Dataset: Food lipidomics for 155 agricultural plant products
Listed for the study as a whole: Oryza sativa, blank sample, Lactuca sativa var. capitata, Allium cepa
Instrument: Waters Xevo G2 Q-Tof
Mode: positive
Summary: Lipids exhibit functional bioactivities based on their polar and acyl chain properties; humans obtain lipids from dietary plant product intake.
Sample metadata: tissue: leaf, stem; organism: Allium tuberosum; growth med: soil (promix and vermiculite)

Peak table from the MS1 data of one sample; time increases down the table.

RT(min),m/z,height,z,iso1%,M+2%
8.86,1011.917,9.1e2,-,-,-
8.86,188.959,7.4e2,-,-,-
8.86,893.533,6.7e2,-,-,-
8.86,832.764,5.8e2,-,-,-
8.86,562.537,5.7e2,-,-,-
8.86,575.506,4.9e2,-,-,-
8.86,1282.370,4.7e2,-,-,-
8.86,1024.906,3.9e2,-,-,-
8.86,392.280,3.2e2,-,-,-
8.86,795.716,3.2e2,-,-,-
8.86,881.634,2.9e2,-,-,-
8.86,167.033,2.7e2,-,-,-
8.86,1025.881,2.7e2,-,-,-
8.87,1023.882,1.0e3,-,-,-
8.87,546.518,6.8e2,-,-,-
8.87,888.792,5.5e2,-,-,-
8.87,915.831,4.2e2,-,-,-
8.87,338.339,3.6e2,-,-,-
8.87,171.152,3.4e2,-,-,-
8.87,739.710,3.2e2,-,-,-
8.87,914.807,8.6e2,-,-,-
8.87,341.322,7.3e2,-,-,-
8.87,897.723,5.7e2,-,-,-
8.87,358.348,5.6e2,-,-,-
8.87,893.547,5.6e2,-,-,-
8.87,397.368,4.5e2,-,-,-
8.87,993.894,4.3e2,-,-,-
8.87,881.608,4.2e2,-,-,-
8.88,839.781,8.1e2,-,-,-
8.88,966.824,7.6e2,-,-,-
8.88,759.579,6.9e2,-,-,-
8.88,715.493,4.5e2,-,-,-
8.88,748.684,4.4e2,-,-,-
8.88,1012.941,4.1e2,-,-,-
8.88,919.837,3.9e2,-,-,-
8.88,358.366,3.8e2,-,-,-
8.88,716.515,2.8e2,-,-,-
8.89,688.501,4.4e2,-,-,-
8.89,780.549,3.3e2,-,-,-
8.89,703.634,2.5e2,-,-,-
8.90,871.571,1.3e3,-,-,-
8.90,714.507,4.7e2,-,-,-
8.90,706.619,4.2e2,-,-,-
8.90,759.569,3.5e2,-,-,-
8.91,858.835,4.1e2,1,86,-
8.91,691.524,2.7e2,-,-,-
8.91,898.752,2.6e2,-,-,-
8.92,199.169,2.8e2,-,-,-
8.92,118.088,2.6e2,-,-,-
8.92,712.480,2.5e2,-,-,-
8.95,802.738,1.4e3,1,37,-
8.95,747.679,1.2e3,-,-,-
8.95,1011.932,8.3e2,-,-,-
8.95,675.607,7.7e2,-,-,-
8.95,690.503,6.5e2,-,-,-
8.95,713.552,6.0e2,-,-,-
8.95,695.463,2.8e2,-,-,-
8.97,1367.220,1.5e3,1,104,-
8.97,994.867,5.3e2,-,-,-
8.97,1373.195,4.2e2,-,-,-
8.97,905.838,3.7e2,-,-,-
8.97,733.688,3.6e2,-,-,-
8.98,838.783,8.4e2,-,-,-
8.98,697.579,7.0e2,-,-,-
8.98,396.374,6.8e2,-,-,-
8.98,783.509,6.3e2,-,-,-
8.98,716.504,2.7e2,-,-,-
8.99,790.729,1.1e3,-,-,-
8.99,149.024,1.0e3,-,-,-
8.99,831.773,6.6e2,1,43,-
8.99,1383.271,5.4e2,-,-,-
8.99,733.646,5.2e2,-,-,-
8.99,1051.946,3.6e2,-,-,-
8.99,756.549,3.1e2,-,-,-
8.99,766.650,2.9e2,-,-,-
8.99,944.869,2.6e2,-,-,-
9.01,872.573,1.2e3,1,30,-
9.01,714.512,6.6e2,-,-,-
9.01,1387.204,4.7e2,-,-,-
9.01,689.628,4.6e2,-,-,-
9.01,396.358,3.2e2,-,-,-
9.03,940.828,1.5e3,-,-,-
9.03,203.179,1.3e3,-,-,-
9.03,1022.888,1.1e3,1,99,-
9.03,941.845,1.1e3,1,33,63
9.03,299.269,7.0e2,-,-,-
9.03,688.472,6.4e2,-,-,-
9.03,782.570,5.0e2,-,-,-
9.03,427.383,4.9e2,-,-,-
9.03,864.806,4.9e2,-,-,-
9.03,872.630,4.2e2,-,-,-
9.03,714.477,4.1e2,-,-,-
9.03,231.210,3.7e2,-,-,-
9.03,271.241,3.6e2,-,-,-
9.05,191.179,9.9e2,-,-,-
9.05,1381.261,4.5e2,-,-,-
9.05,219.208,3.1e2,-,-,-
9.05,169.132,2.8e2,-,-,-
9.06,1395.246,7.1e2,1,130,49
9.06,1022.841,5.0e2,-,-,-
9.06,1397.288,4.5e2,-,-,-
9.06,712.614,3.4e2,-,-,-
9.06,798.512,2.8e2,-,-,-
9.08,188.955,8.6e2,-,-,-
9.08,170.132,7.8e2,-,-,-
9.08,217.195,7.1e2,-,-,-
9.08,149.027,6.7e2,-,-,-
9.08,795.514,4.8e2,1,48,107
9.08,894.533,4.3e2,-,-,-
9.08,129.103,4.1e2,-,-,-
9.08,167.031,3.0e2,-,-,-
9.08,990.872,5.3e2,1,76,-
9.08,118.088,3.6e2,-,-,-
9.08,395.358,2.6e2,-,-,-
9.10,955.871,4.8e2,-,-,-
9.10,241.202,4.2e2,-,-,-
9.10,990.856,4.1e2,1,97,-
9.11,970.858,1.0e3,-,-,-
9.12,891.834,5.2e2,-,-,-
9.12,279.152,4.5e2,-,-,-
9.12,934.787,3.8e2,1,49,-
9.12,688.498,3.7e2,-,-,-
9.12,933.765,3.6e2,-,-,-
9.12,996.897,2.5e2,-,-,-
9.13,1005.852,8.7e2,-,-,-
9.13,954.844,8.2e2,-,-,-
9.13,713.688,6.3e2,-,-,-
9.13,1045.869,2.8e2,-,-,-
9.14,1393.384,1.4e3,1,77,51
9.14,1357.349,7.4e2,1,53,-
9.14,1067.721,6.6e2,1,93,98
9.14,338.345,5.8e2,-,-,-
9.14,890.803,5.8e2,-,-,-
9.14,894.549,5.6e2,-,-,-
9.14,790.728,5.4e2,1,64,-
9.14,740.703,5.2e2,-,-,-
9.14,758.588,4.7e2,-,-,-
9.14,710.486,2.9e2,-,-,-
9.14,780.559,2.6e2,-,-,-
9.15,790.743,9.6e2,-,-,-
9.15,758.578,8.2e2,1,19,-
9.15,1069.734,6.9e2,-,-,-
9.15,111.095,3.5e2,-,-,-
9.15,1046.863,3.5e2,-,-,-
9.15,828.789,2.9e2,-,-,-
9.15,575.483,2.5e2,-,-,-
9.15,1391.399,1.3e3,-,-,-
9.15,1020.890,1.2e3,1,30,-
9.15,1006.853,7.1e2,-,-,-
9.15,758.558,3.6e2,-,-,-
9.15,783.547,2.8e2,-,-,-
9.15,171.148,2.6e2,-,-,-
9.16,712.692,7.7e2,-,-,-
9.16,891.812,5.7e2,1,24,-
9.16,411.402,5.5e2,-,-,-
9.16,1397.378,5.3e2,-,-,-
9.16,690.515,5.3e2,-,-,-
9.16,740.722,4.7e2,-,-,-
9.16,931.813,3.9e2,-,-,-
9.17,831.774,1.4e3,-,-,-
9.17,712.492,3.0e2,-,-,-
9.18,536.432,1.5e3,-,-,-
9.18,1005.841,1.3e3,-,-,-
9.18,966.853,1.0e3,1,50,-
9.18,1019.895,9.5e2,-,-,-
9.18,1356.387,8.7e2,-,-,-
9.18,207.161,4.5e2,-,-,-
9.18,1010.932,3.5e2,-,-,-
9.19,384.377,6.8e2,-,-,-
9.19,690.487,6.6e2,-,-,-
9.19,1369.250,3.8e2,-,-,-
9.20,1004.827,1.2e3,-,-,-
9.20,967.827,7.2e2,1,65,-
9.20,147.939,5.5e2,-,-,-
9.20,1036.907,3.7e2,-,-,-
9.20,1014.778,3.3e2,-,-,-
9.20,872.788,2.6e2,-,-,-
9.21,852.795,1.4e3,-,-,-
9.21,1006.836,8.6e2,-,-,-
9.21,997.779,6.2e2,-,-,-
9.21,677.626,5.6e2,-,-,-
9.21,998.816,4.2e2,-,-,-
9.21,167.035,3.5e2,-,-,-
9.21,758.541,3.2e2,-,-,-
9.21,1122.919,3.1e2,-,-,-
9.22,1083.704,1.2e3,1,34,-
9.22,689.612,9.0e2,-,-,-
9.22,241.205,3.4e2,-,-,-
9.22,1007.857,2.7e2,-,-,-
9.23,748.592,1.0e3,-,-,-
9.23,170.128,7.9e2,-,-,-
9.23,759.569,5.0e2,-,-,-
9.23,993.724,4.3e2,-,-,-
9.23,893.516,3.8e2,-,-,-
9.23,690.632,3.2e2,-,-,-
9.24,871.556,1.3e3,-,-,-
9.24,997.799,6.7e2,-,-,-
9.24,1036.870,4.0e2,-,-,-
9.24,1082.696,3.9e2,-,-,-
9.24,111.092,3.1e2,-,-,-
